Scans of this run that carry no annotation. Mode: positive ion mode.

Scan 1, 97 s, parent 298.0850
```
296.1161 , 0.11
282.0968 , 0.16
281.0887 , 1.00
254.0986 , 0.10
253.0919 , 0.57
251.0782 , 0.14
223.0776 , 0.12
221.1174 , 0.11
144.0120 , 0.12
137.0478 , 0.19
124.0499 , 0.66
123.0420 , 0.65
122.0347 , 0.21
110.0321 , 0.59
```

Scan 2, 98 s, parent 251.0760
```
251.0761 , 0.67
221.0563 , 0.09
220.0544 , 0.58
212.0415 , 0.04
211.0487 , 0.09
210.0452 , 1.00
192.0321 , 0.25
183.0309 , 0.16
180.0265 , 0.07
179.0224 , 0.48
165.0170 , 0.04
135.0312 , 0.04
```

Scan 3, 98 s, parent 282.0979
```
280.1747 , 0.06
253.0906 , 0.22
249.1087 , 0.05
223.0756 , 0.06
221.1175 , 0.15
204.0872 , 0.08
148.0613 , 0.06
147.0578 , 0.09
144.0120 , 0.12
137.0476 , 0.08
124.0499 , 0.56
123.0415 , 1.00
122.0336 , 0.09
110.0312 , 0.57
```

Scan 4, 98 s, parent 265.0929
```
265.0919 , 0.15
237.0954 , 0.09
220.0683 , 0.06
191.1027 , 0.05
174.0715 , 0.05
173.0629 , 0.06
134.0629 , 0.05
124.0467 , 0.06
123.0421 , 1.00
122.0334 , 0.34
80.9995 , 0.06
```

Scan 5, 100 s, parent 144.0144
```
144.0143 , 0.29
126.0006 , 0.29
113.9936 , 0.06
112.9905 , 1.00
111.9825 , 0.37
```

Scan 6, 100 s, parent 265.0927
```
265.0926 , 0.12
263.1539 , 0.04
245.1089 , 0.05
237.0983 , 0.15
231.0993 , 0.04
220.0682 , 0.10
191.1027 , 0.09
187.0819 , 0.05
174.0729 , 0.10
123.0425 , 1.00
122.0331 , 0.25
107.0469 , 0.04
105.0284 , 0.06
80.9990 , 0.06
```

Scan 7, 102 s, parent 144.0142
```
144.0142 , 0.24
126.0005 , 0.18
114.9858 , 0.05
113.9915 , 0.06
112.9903 , 1.00
111.9825 , 0.37
98.9860 , 0.06
```

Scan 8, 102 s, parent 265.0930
```
265.0928 , 0.11
237.0953 , 0.08
220.0676 , 0.16
191.1038 , 0.15
179.0329 , 0.06
174.0708 , 0.06
145.0677 , 0.05
138.0681 , 0.04
124.0453 , 0.06
123.0420 , 1.00
122.0337 , 0.42
115.0069 , 0.06
97.0218 , 0.05
80.9986 , 0.05
```

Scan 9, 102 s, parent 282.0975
```
280.1702 , 0.07
280.1404 , 0.06
254.0957 , 0.05
253.0918 , 0.18
221.1169 , 0.16
174.0749 , 0.05
147.0554 , 0.06
139.0636 , 0.09
137.0467 , 0.07
125.0523 , 0.05
124.0500 , 0.52
123.0421 , 1.00
122.0339 , 0.10
110.0316 , 0.41
```

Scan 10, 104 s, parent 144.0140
```
144.0142 , 0.29
126.0006 , 0.25
113.9956 , 0.06
112.9900 , 1.00
111.9824 , 0.30
```

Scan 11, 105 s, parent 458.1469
```
458.1445 , 0.21
317.0674 , 0.05
316.0786 , 0.06
315.0791 , 0.27
314.0710 , 0.39
282.0951 , 0.14
281.0929 , 1.00
253.0931 , 0.35
249.1298 , 0.06
225.0924 , 0.07
215.1021 , 0.05
140.0671 , 0.06
123.0412 , 0.07
122.0346 , 0.22
```

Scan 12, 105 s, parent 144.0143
```
144.0141 , 0.21
126.0006 , 0.26
114.9872 , 0.05
113.9934 , 0.05
112.9905 , 1.00
111.9827 , 0.21
```

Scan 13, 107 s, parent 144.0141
```
144.0149 , 0.21
126.0009 , 0.25
114.9878 , 0.05
113.9945 , 0.10
112.9905 , 1.00
111.9823 , 0.32
98.9851 , 0.04
```

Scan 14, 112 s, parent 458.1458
```
458.1433 , 0.23
316.0766 , 0.13
315.0798 , 0.34
314.0742 , 0.37
283.0850 , 0.07
282.0974 , 0.10
281.0903 , 1.00
253.0919 , 0.25
251.0719 , 0.08
249.1182 , 0.07
147.0464 , 0.08
144.0157 , 0.07
123.0399 , 0.09
122.0335 , 0.29
```

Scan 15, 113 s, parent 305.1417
```
305.1411 , 1.00
303.1591 , 0.07
303.1255 , 0.11
263.8859 , 0.05
207.0765 , 0.05
203.0854 , 0.06
173.0765 , 0.05
165.0314 , 0.05
145.0374 , 0.07
143.0504 , 0.06
124.0488 , 0.05
123.0432 , 0.17
115.0368 , 0.04
110.0322 , 0.06
```

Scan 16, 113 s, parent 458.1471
```
458.1436 , 0.18
456.1992 , 0.08
315.0776 , 0.45
314.0747 , 0.25
282.0993 , 0.14
281.0892 , 1.00
253.0897 , 0.57
251.0739 , 0.11
249.1101 , 0.07
139.0637 , 0.08
124.0468 , 0.08
123.0396 , 0.16
122.0343 , 0.25
110.0319 , 0.14
```

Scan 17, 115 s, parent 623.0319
```
623.0320 , 1.00
558.0155 , 0.30
541.0056 , 0.10
540.0027 , 0.87
477.9843 , 0.32
475.9888 , 0.19
457.9792 , 0.05
455.9799 , 0.17
415.9626 , 0.10
413.9679 , 0.12
393.9614 , 0.19
351.9475 , 0.07
331.9390 , 0.09
289.9261 , 0.06
```

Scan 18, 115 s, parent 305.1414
```
305.1403 , 1.00
303.1357 , 0.06
287.1221 , 0.04
244.1137 , 0.04
201.1036 , 0.04
198.0690 , 0.03
178.9731 , 0.04
158.0499 , 0.03
132.0454 , 0.04
130.0287 , 0.05
127.0062 , 0.03
124.0484 , 0.05
123.0430 , 0.10
110.0311 , 0.06
```

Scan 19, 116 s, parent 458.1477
```
458.1443 , 0.22
316.0732 , 0.05
315.0780 , 0.33
314.0693 , 0.35
299.1057 , 0.04
283.0865 , 0.06
282.0937 , 0.12
281.0879 , 1.00
253.0933 , 0.41
167.0640 , 0.14
124.0471 , 0.08
123.0412 , 0.09
122.0355 , 0.17
110.0336 , 0.05
```

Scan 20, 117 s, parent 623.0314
```
623.0317 , 1.00
558.0135 , 0.29
541.0045 , 0.11
540.0024 , 0.91
477.9837 , 0.35
475.9885 , 0.19
457.9771 , 0.06
455.9802 , 0.18
415.9629 , 0.10
413.9677 , 0.12
393.9612 , 0.21
351.9476 , 0.08
331.9409 , 0.10
289.9250 , 0.06
```

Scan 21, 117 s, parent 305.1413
```
305.1419 , 1.00
303.1197 , 0.05
220.1080 , 0.05
186.0725 , 0.05
180.0740 , 0.05
159.0863 , 0.04
137.0587 , 0.06
126.0265 , 0.04
124.0458 , 0.04
123.0418 , 0.18
121.0629 , 0.04
113.0179 , 0.04
110.0342 , 0.09
107.0466 , 0.06
```

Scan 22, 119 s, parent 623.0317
```
623.0313 , 1.00
558.0140 , 0.29
541.0062 , 0.12
540.0027 , 0.87
477.9838 , 0.32
475.9869 , 0.17
457.9754 , 0.05
455.9796 , 0.17
415.9631 , 0.10
413.9670 , 0.12
393.9601 , 0.21
351.9475 , 0.06
331.9396 , 0.10
289.9265 , 0.06
```

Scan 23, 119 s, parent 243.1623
```
184.1408 , 0.07
128.0698 , 0.10
124.0849 , 0.05
123.0796 , 0.53
123.0418 , 0.04
102.0503 , 1.00
100.9827 , 0.04
84.0366 , 0.08
81.0239 , 0.09
```

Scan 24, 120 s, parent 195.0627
```
195.0627 , 0.28
174.9589 , 0.07
151.0010 , 0.07
150.9381 , 0.28
138.0313 , 1.00
136.0401 , 0.09
135.0424 , 0.07
132.9238 , 0.19
123.0038 , 0.08
110.0313 , 0.12
107.0096 , 0.14
105.0281 , 0.07
105.0046 , 0.20
95.0067 , 0.12
```

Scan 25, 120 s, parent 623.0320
```
623.0316 , 1.00
558.0135 , 0.30
541.0060 , 0.10
540.0028 , 0.88
477.9845 , 0.32
475.9877 , 0.17
457.9785 , 0.06
455.9813 , 0.18
415.9642 , 0.12
413.9682 , 0.10
393.9610 , 0.18
351.9471 , 0.06
331.9398 , 0.09
289.9264 , 0.06
```

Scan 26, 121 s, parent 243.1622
```
184.1426 , 0.09
128.0710 , 0.08
123.0798 , 0.43
123.0434 , 0.04
102.0504 , 1.00
95.0423 , 0.06
84.0363 , 0.06
81.0239 , 0.07
```

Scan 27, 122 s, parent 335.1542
```
335.1537 , 1.00
333.1877 , 0.04
333.1378 , 0.05
318.1565 , 0.05
301.1097 , 0.04
231.0889 , 0.05
173.0670 , 0.06
171.0871 , 0.04
152.9655 , 0.04
133.0683 , 0.07
132.0685 , 0.05
123.0424 , 0.10
122.0343 , 0.07
104.0332 , 0.04
```

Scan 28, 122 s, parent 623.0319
```
623.0320 , 1.00
558.0134 , 0.29
541.0065 , 0.10
540.0030 , 0.89
477.9840 , 0.34
475.9867 , 0.19
457.9774 , 0.05
455.9808 , 0.14
415.9633 , 0.11
413.9686 , 0.12
393.9613 , 0.18
351.9474 , 0.07
331.9402 , 0.10
289.9270 , 0.05
```

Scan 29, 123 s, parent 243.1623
```
128.0706 , 0.08
124.0838 , 0.06
123.0799 , 0.39
123.0449 , 0.05
121.0627 , 0.05
102.0504 , 1.00
95.0431 , 0.05
84.0362 , 0.09
81.0238 , 0.22
```

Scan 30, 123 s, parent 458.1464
```
458.1456 , 0.28
316.0748 , 0.07
315.0786 , 0.34
314.0718 , 0.40
283.0847 , 0.08
282.0922 , 0.17
281.0889 , 1.00
253.0915 , 0.53
251.0764 , 0.07
167.0630 , 0.08
139.0631 , 0.09
123.0416 , 0.15
122.0336 , 0.32
110.0314 , 0.13
```

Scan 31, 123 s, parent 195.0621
```
195.0600 , 0.32
168.9501 , 0.14
151.0089 , 0.06
150.9375 , 0.28
139.0356 , 0.08
138.0314 , 1.00
135.0485 , 0.06
132.9222 , 0.09
129.9595 , 0.06
123.0054 , 0.08
110.0310 , 0.11
107.0107 , 0.12
105.0035 , 0.13
95.0071 , 0.11
```

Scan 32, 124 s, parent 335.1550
```
335.1551 , 1.00
333.1516 , 0.08
317.1049 , 0.06
303.1266 , 0.03
301.1126 , 0.05
228.0753 , 0.04
195.0903 , 0.03
157.0692 , 0.03
155.0552 , 0.04
123.0418 , 0.04
109.0243 , 0.07
107.0450 , 0.04
106.0226 , 0.03
103.0348 , 0.03
```

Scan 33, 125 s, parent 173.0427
```
173.0415 , 0.27
156.0327 , 0.13
155.0283 , 1.00
145.0424 , 0.08
130.0292 , 0.05
128.0124 , 0.34
120.9715 , 0.05
105.0061 , 0.07
104.0088 , 0.38
95.0064 , 0.07
```

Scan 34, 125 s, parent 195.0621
```
195.0612 , 0.51
168.9529 , 0.06
151.0107 , 0.08
150.9359 , 0.13
139.0336 , 0.11
138.0316 , 1.00
132.9231 , 0.07
123.0053 , 0.08
110.0315 , 0.37
106.0250 , 0.07
105.0032 , 0.11
95.0060 , 0.09
83.0144 , 0.15
79.0083 , 0.08
```

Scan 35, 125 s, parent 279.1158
```
148.0618 , 0.07
147.0582 , 1.00
137.0471 , 0.04
124.0500 , 0.16
123.0418 , 0.38
122.0343 , 0.04
110.0315 , 0.24
```

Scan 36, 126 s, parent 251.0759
```
251.0760 , 0.66
221.0573 , 0.07
220.0541 , 0.65
211.0476 , 0.10
210.0451 , 1.00
192.0320 , 0.20
183.0309 , 0.12
180.0274 , 0.05
179.0228 , 0.49
152.0074 , 0.05
135.0317 , 0.05
```

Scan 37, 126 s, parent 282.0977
```
253.0917 , 0.19
249.1139 , 0.05
223.0784 , 0.06
221.1161 , 0.16
204.0870 , 0.08
148.0606 , 0.06
147.0578 , 0.05
144.0136 , 0.07
137.0468 , 0.11
125.0530 , 0.04
124.0496 , 0.59
123.0423 , 1.00
122.0341 , 0.07
110.0319 , 0.44
```

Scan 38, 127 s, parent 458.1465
```
458.1482 , 0.18
315.0782 , 0.26
314.0716 , 0.35
283.0873 , 0.05
282.0923 , 0.14
281.0891 , 1.00
254.0961 , 0.09
253.0921 , 0.45
251.0797 , 0.06
167.0625 , 0.05
139.0631 , 0.08
123.0407 , 0.09
122.0343 , 0.30
110.0310 , 0.09
```

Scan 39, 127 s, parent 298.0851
```
282.0929 , 0.14
281.0894 , 0.80
253.0915 , 0.60
223.0788 , 0.10
221.1141 , 0.11
144.0139 , 0.18
139.0635 , 0.09
137.0481 , 0.13
133.0504 , 0.13
124.0496 , 0.55
123.0422 , 1.00
122.0330 , 0.23
110.0318 , 0.84
89.0161 , 0.23
```

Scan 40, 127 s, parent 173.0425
```
173.0416 , 0.24
156.0310 , 0.16
155.0288 , 1.00
146.0265 , 0.04
145.0422 , 0.08
138.9846 , 0.04
129.0174 , 0.07
128.0131 , 0.36
104.0082 , 0.42
91.0100 , 0.05
```

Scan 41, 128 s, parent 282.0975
```
253.0920 , 0.21
221.1160 , 0.14
204.0884 , 0.08
148.0615 , 0.09
147.0587 , 0.06
144.0147 , 0.07
137.0476 , 0.12
125.0535 , 0.04
124.0497 , 0.60
123.0422 , 1.00
122.0344 , 0.05
110.0316 , 0.46
```

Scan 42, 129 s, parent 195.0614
```
195.0613 , 0.26
151.0080 , 0.05
150.9350 , 0.05
138.0321 , 1.00
123.0060 , 0.12
110.0317 , 0.19
107.0083 , 0.06
95.0066 , 0.04
83.0150 , 0.06
76.9932 , 0.04
```

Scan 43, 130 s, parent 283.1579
```
281.0897 , 0.05
253.0925 , 0.09
221.1166 , 0.10
204.0887 , 0.05
144.0140 , 0.15
139.0633 , 0.05
137.0475 , 0.13
133.0497 , 0.04
124.0497 , 0.60
123.0420 , 1.00
122.0330 , 0.04
110.0315 , 0.51
89.0158 , 0.09
82.0070 , 0.04
```

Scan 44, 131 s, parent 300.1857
```
283.1584 , 0.09
281.0891 , 0.32
253.0915 , 0.35
221.1165 , 0.12
177.0850 , 0.16
144.0144 , 0.32
139.0638 , 0.14
137.0471 , 0.15
133.0506 , 0.81
124.0498 , 0.60
123.0422 , 0.99
122.0339 , 0.19
110.0317 , 0.78
89.0161 , 1.00
```

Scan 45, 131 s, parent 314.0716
```
281.0897 , 0.53
253.0920 , 0.52
251.0753 , 0.11
223.0781 , 0.11
144.0144 , 0.25
132.0090 , 0.47
123.0798 , 0.31
123.0425 , 0.30
122.0336 , 0.31
114.9991 , 0.10
110.0315 , 0.69
106.0243 , 0.13
102.9979 , 0.14
102.0502 , 1.00
```

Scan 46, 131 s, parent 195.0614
```
195.0619 , 0.25
151.0078 , 0.09
139.0347 , 0.06
138.0316 , 1.00
123.0057 , 0.13
110.0319 , 0.31
83.0149 , 0.08
```

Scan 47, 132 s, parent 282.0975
```
253.0924 , 0.18
223.0780 , 0.06
221.1164 , 0.14
204.0880 , 0.07
144.0148 , 0.07
139.0632 , 0.04
137.0472 , 0.12
125.0537 , 0.04
124.0494 , 0.60
123.0420 , 1.00
122.0341 , 0.06
110.0319 , 0.45
```

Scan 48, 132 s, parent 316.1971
```
316.1962 , 0.16
281.0886 , 0.08
225.0787 , 0.09
150.0224 , 0.11
132.0087 , 0.52
128.0712 , 0.13
123.0795 , 0.35
123.0418 , 0.08
114.9999 , 0.16
110.0316 , 0.09
106.0254 , 0.10
102.0501 , 1.00
84.0360 , 0.09
81.0244 , 0.09
```

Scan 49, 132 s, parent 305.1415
```
305.1419 , 1.00
303.1945 , 0.10
303.1540 , 0.14
303.1266 , 0.28
286.1587 , 0.08
149.0622 , 0.08
145.0678 , 0.09
135.0460 , 0.07
131.0458 , 0.07
125.0588 , 0.07
124.0486 , 0.16
123.0420 , 0.38
122.0331 , 0.10
110.0326 , 0.22
```

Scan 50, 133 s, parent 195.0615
```
195.0603 , 0.23
151.0073 , 1.00
150.9369 , 0.20
138.0320 , 0.64
122.0609 , 0.14
110.0307 , 0.17
107.0450 , 0.13
107.0079 , 0.41
105.0285 , 0.18
105.0049 , 0.34
95.0060 , 0.45
93.0270 , 0.15
91.0100 , 0.17
76.9921 , 0.12
```

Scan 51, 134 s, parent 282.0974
```
253.0910 , 0.16
221.1165 , 0.12
144.0137 , 0.06
137.0482 , 0.13
125.0533 , 0.04
124.0496 , 0.54
123.0420 , 1.00
122.0339 , 0.05
110.0317 , 0.40
```

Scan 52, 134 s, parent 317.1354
```
225.0791 , 0.13
150.0227 , 0.18
133.0127 , 0.10
132.0089 , 1.00
123.0416 , 0.05
106.0245 , 0.16
102.0497 , 0.09
```

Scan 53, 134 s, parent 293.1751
```
291.1538 , 0.13
276.1504 , 0.08
203.0853 , 0.11
202.0814 , 1.00
174.0996 , 0.11
162.0711 , 0.10
145.0164 , 0.41
136.0276 , 0.09
124.0495 , 0.11
123.0801 , 0.33
123.0413 , 0.16
122.0338 , 0.61
102.0501 , 0.45
80.9997 , 0.09
```

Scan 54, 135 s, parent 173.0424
```
173.0420 , 0.27
156.0325 , 0.11
155.0286 , 1.00
145.0414 , 0.08
128.0135 , 0.35
105.0103 , 0.06
104.0088 , 0.35
```

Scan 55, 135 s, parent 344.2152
```
344.2104 , 0.14
342.1459 , 0.11
327.1874 , 0.10
283.1576 , 0.05
177.0830 , 0.29
137.0609 , 0.04
133.0501 , 0.94
124.0489 , 0.10
123.0421 , 0.25
122.0326 , 0.09
115.0374 , 0.05
110.0301 , 0.06
89.0158 , 1.00
86.9999 , 0.04
```

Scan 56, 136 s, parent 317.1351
```
225.0796 , 0.16
150.0224 , 0.23
133.0122 , 0.09
132.0089 , 1.00
106.0247 , 0.13
```

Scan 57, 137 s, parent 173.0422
```
173.0415 , 0.22
156.0329 , 0.12
155.0286 , 1.00
145.0429 , 0.09
128.0130 , 0.29
105.0092 , 0.06
104.0091 , 0.40
```

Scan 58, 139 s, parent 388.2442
```
386.2203 , 0.06
371.2140 , 0.07
283.0869 , 0.10
282.0915 , 0.13
281.0893 , 0.15
253.0929 , 0.10
177.0827 , 0.27
134.0530 , 0.09
133.0505 , 1.00
123.0417 , 0.13
122.0340 , 0.18
110.0312 , 0.08
89.0159 , 1.00
86.9997 , 0.06
```

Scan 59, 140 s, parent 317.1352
```
226.0835 , 0.12
225.0794 , 1.00
197.0804 , 0.10
180.0522 , 0.05
150.0223 , 0.11
132.0087 , 0.71
106.0247 , 0.56
```

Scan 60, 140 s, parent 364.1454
```
362.2264 , 0.77
348.1704 , 0.13
348.0890 , 0.12
346.1676 , 0.11
281.0899 , 0.12
227.1210 , 0.11
191.1022 , 0.11
170.0517 , 0.21
167.0625 , 0.31
139.0645 , 0.18
137.0480 , 0.13
124.0481 , 0.14
123.0422 , 1.00
122.0334 , 0.78
```

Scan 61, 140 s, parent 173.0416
```
173.0415 , 0.22
156.0319 , 0.09
155.0283 , 1.00
145.0430 , 0.10
129.0154 , 0.04
128.0135 , 0.37
105.0099 , 0.07
104.0089 , 0.40
```

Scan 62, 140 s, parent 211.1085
```
195.0647 , 0.60
135.0450 , 0.12
129.0325 , 0.12
128.0374 , 0.15
123.0423 , 0.15
120.0252 , 0.13
119.0228 , 1.00
107.0097 , 0.16
105.0297 , 0.20
105.0030 , 0.16
95.0070 , 0.29
94.0232 , 0.23
93.0259 , 0.12
91.0125 , 0.14
```

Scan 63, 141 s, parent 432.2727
```
415.2469 , 0.13
253.0926 , 0.06
221.1156 , 0.07
177.0836 , 0.37
134.0546 , 0.07
133.0504 , 1.00
132.0090 , 0.13
124.0500 , 0.10
123.0412 , 0.15
122.0339 , 0.23
110.0320 , 0.07
90.0188 , 0.05
89.0160 , 1.00
86.9993 , 0.06
```

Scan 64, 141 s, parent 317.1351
```
317.1395 , 0.12
315.1571 , 0.08
226.0821 , 0.14
225.0794 , 0.80
197.0801 , 0.08
150.0225 , 0.11
135.0459 , 0.05
133.0109 , 0.07
132.0090 , 0.67
123.0425 , 0.12
121.0282 , 0.06
107.0286 , 0.05
106.0248 , 1.00
97.0231 , 0.05
```

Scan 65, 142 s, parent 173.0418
```
173.0420 , 0.23
156.0315 , 0.12
155.0285 , 1.00
145.0426 , 0.05
128.0133 , 0.28
104.0088 , 0.43
```

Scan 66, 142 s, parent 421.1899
```
250.1176 , 0.13
249.1143 , 1.00
222.1191 , 0.05
221.1165 , 0.30
204.0887 , 0.04
124.0490 , 0.06
123.0417 , 0.13
122.0340 , 0.19
```

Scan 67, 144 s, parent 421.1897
```
250.1173 , 0.13
249.1142 , 1.00
221.1160 , 0.33
204.0878 , 0.04
124.0493 , 0.07
123.0417 , 0.12
122.0340 , 0.18
```

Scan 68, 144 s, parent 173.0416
```
173.0421 , 0.22
156.0318 , 0.11
155.0286 , 1.00
145.0425 , 0.09
128.0131 , 0.31
105.0080 , 0.04
104.0086 , 0.36
```

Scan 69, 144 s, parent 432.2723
```
430.2213 , 0.13
325.1046 , 0.11
281.0870 , 0.15
265.0913 , 0.17
253.0930 , 0.21
221.1149 , 0.22
161.0647 , 0.11
150.0236 , 0.12
135.0438 , 0.11
132.0094 , 0.69
124.0497 , 0.94
123.0421 , 1.00
122.0347 , 0.45
110.0318 , 0.50
```

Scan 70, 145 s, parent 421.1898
```
250.1171 , 0.14
249.1144 , 1.00
221.1164 , 0.31
123.0416 , 0.09
122.0341 , 0.16
```

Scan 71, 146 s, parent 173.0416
```
173.0415 , 0.20
156.0322 , 0.11
155.0288 , 1.00
145.0427 , 0.08
128.0135 , 0.30
104.0089 , 0.36
```

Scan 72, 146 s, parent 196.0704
```
168.0495 , 0.40
150.9350 , 0.15
135.0815 , 0.16
133.0660 , 0.37
107.0450 , 0.21
107.0083 , 0.44
106.0255 , 1.00
105.0301 , 0.36
105.0042 , 0.43
95.0069 , 0.33
93.0274 , 0.24
91.0112 , 0.51
79.0078 , 0.24
76.9937 , 0.22
```

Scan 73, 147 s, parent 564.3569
```
547.3314 , 0.09
221.1152 , 0.07
177.0837 , 0.32
134.0542 , 0.06
133.0507 , 1.00
131.0345 , 0.04
122.0346 , 0.04
89.0159 , 0.65
86.9997 , 0.06
```

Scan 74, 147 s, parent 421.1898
```
250.1180 , 0.14
249.1142 , 1.00
221.1164 , 0.35
204.0880 , 0.04
124.0490 , 0.07
123.0417 , 0.16
122.0340 , 0.23
```

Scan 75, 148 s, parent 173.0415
```
173.0416 , 0.23
156.0316 , 0.12
155.0286 , 1.00
145.0421 , 0.08
129.0159 , 0.04
128.0134 , 0.33
105.0074 , 0.04
104.0088 , 0.37
```

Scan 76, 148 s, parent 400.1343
```
400.1351 , 0.28
251.0648 , 0.05
250.1176 , 0.10
249.1144 , 0.71
221.1164 , 0.22
150.0334 , 0.05
123.0397 , 0.14
122.0341 , 1.00
80.9992 , 0.05
```

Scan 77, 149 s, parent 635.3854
```
350.1031 , 0.13
281.0907 , 0.17
257.1095 , 0.18
191.0546 , 0.13
177.0837 , 0.27
160.0124 , 1.00
133.0507 , 0.81
124.0483 , 0.15
123.0417 , 0.20
122.0339 , 0.18
106.0259 , 0.25
102.9981 , 0.10
89.0160 , 0.55
86.9996 , 0.12
```

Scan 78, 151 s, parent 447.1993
```
447.1998 , 1.00
281.1022 , 0.10
225.0350 , 0.08
219.1009 , 0.07
207.0228 , 0.13
197.0376 , 0.08
191.1028 , 0.09
177.0857 , 0.04
167.0633 , 0.11
139.0636 , 0.36
137.0477 , 0.05
123.0416 , 0.41
122.0342 , 0.87
80.9995 , 0.04
```

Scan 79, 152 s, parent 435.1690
```
417.1577 , 0.04
325.1045 , 0.06
269.0739 , 0.10
225.0799 , 0.09
150.0223 , 0.13
133.0121 , 0.08
132.0089 , 1.00
122.0343 , 0.07
106.0250 , 0.14
93.0117 , 0.06
```

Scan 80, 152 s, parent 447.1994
```
447.2008 , 0.77
445.1857 , 0.07
225.0367 , 0.08
221.1150 , 0.09
207.0696 , 0.07
207.0236 , 0.09
177.0846 , 0.11
167.0627 , 0.13
139.0639 , 0.28
133.0503 , 0.11
123.0412 , 0.42
122.0341 , 1.00
106.0248 , 0.15
89.0159 , 0.13
```

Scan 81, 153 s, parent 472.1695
```
351.0891 , 0.06
296.1163 , 0.18
295.1129 , 1.00
257.0396 , 0.06
229.0418 , 0.11
191.0547 , 0.05
183.0124 , 0.05
164.0406 , 0.10
160.0119 , 0.36
122.0436 , 0.11
113.9987 , 0.07
104.0300 , 0.06
```

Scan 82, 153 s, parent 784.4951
```
473.1765 , 0.06
472.1683 , 0.24
457.1523 , 0.09
417.1584 , 0.06
351.0893 , 0.07
343.1177 , 0.10
313.1245 , 0.06
296.1165 , 0.20
295.1128 , 1.00
160.0122 , 0.18
133.0492 , 0.11
122.0421 , 0.09
106.0253 , 0.08
89.0162 , 0.06
```

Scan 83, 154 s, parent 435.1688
```
433.1829 , 0.06
417.1585 , 0.07
325.1053 , 0.07
269.0742 , 0.08
265.0927 , 0.08
225.0802 , 0.09
150.0225 , 0.17
133.0127 , 0.10
132.0091 , 1.00
123.0422 , 0.07
122.0342 , 0.14
106.0249 , 0.10
93.0122 , 0.12
74.9974 , 0.05
```

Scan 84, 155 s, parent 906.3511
```
473.1766 , 0.04
472.1705 , 0.22
369.1007 , 0.10
333.0786 , 0.04
325.1075 , 0.08
313.1245 , 0.11
296.1172 , 0.19
295.1132 , 1.00
160.0117 , 0.19
122.0441 , 0.09
104.0303 , 0.04
```

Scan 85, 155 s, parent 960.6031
```
960.6050 , 0.41
943.5779 , 0.19
472.1773 , 0.10
369.0997 , 0.12
325.1076 , 0.09
295.1128 , 0.26
221.1152 , 0.15
219.0990 , 0.10
177.0837 , 0.55
175.0675 , 0.17
160.0108 , 0.14
133.0505 , 1.00
131.0345 , 0.11
89.0164 , 0.55
```

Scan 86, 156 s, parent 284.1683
```
148.0281 , 0.25
137.0977 , 0.12
130.0143 , 0.34
109.0620 , 0.05
102.0136 , 0.16
95.0432 , 0.43
83.9997 , 0.34
82.0286 , 0.05
81.0244 , 1.00
79.0081 , 0.15
69.0212 , 0.05
```

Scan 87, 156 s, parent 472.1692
```
351.0894 , 0.05
296.1153 , 0.15
295.1130 , 1.00
257.0390 , 0.07
229.0414 , 0.12
191.0555 , 0.06
183.0132 , 0.07
164.0406 , 0.13
160.0119 , 0.44
124.9982 , 0.05
122.0430 , 0.14
113.9985 , 0.09
107.0085 , 0.05
104.0301 , 0.09
```

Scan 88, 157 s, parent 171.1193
```
171.1176 , 0.37
169.0433 , 0.17
168.0359 , 0.21
164.0204 , 0.25
155.0280 , 0.49
142.0429 , 0.26
129.0327 , 0.18
128.0247 , 0.21
128.0145 , 0.16
115.0146 , 0.30
91.0128 , 0.22
89.0275 , 0.29
83.0390 , 0.18
71.9970 , 1.00
```

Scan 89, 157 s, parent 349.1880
```
224.1184 , 0.47
209.0925 , 0.57
206.1051 , 0.20
205.0972 , 0.17
191.0800 , 0.26
181.0940 , 0.10
168.0452 , 0.11
167.0402 , 1.00
163.0813 , 0.57
151.0435 , 0.18
145.0685 , 0.16
125.0229 , 0.12
123.0430 , 0.13
109.0251 , 0.19
```

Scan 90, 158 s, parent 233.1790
```
233.1792 , 0.68
161.0771 , 0.07
152.0927 , 0.06
151.0908 , 1.00
145.0664 , 0.08
143.0516 , 0.08
133.0666 , 0.07
129.0337 , 0.11
119.0474 , 0.09
117.0326 , 0.09
107.0454 , 0.09
105.0283 , 0.13
91.0110 , 0.09
68.9964 , 0.24
```

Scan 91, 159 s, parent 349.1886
```
224.1195 , 0.52
187.0840 , 0.60
171.0879 , 0.57
167.0401 , 1.00
163.0808 , 0.54
161.0648 , 0.55
159.0858 , 0.63
149.0631 , 0.58
147.0839 , 0.53
145.0674 , 0.56
135.0452 , 0.68
123.0437 , 0.67
109.0250 , 0.80
107.0460 , 0.56
```

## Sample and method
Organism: Pseudo-nitzschia multistriata
Instrument: impact HD
Sample: extract: methanol; C18 solid phase extraction; material: culture supernatant (exometabolome)
Title: Pseudo-nitzschia multistriata
Keywords: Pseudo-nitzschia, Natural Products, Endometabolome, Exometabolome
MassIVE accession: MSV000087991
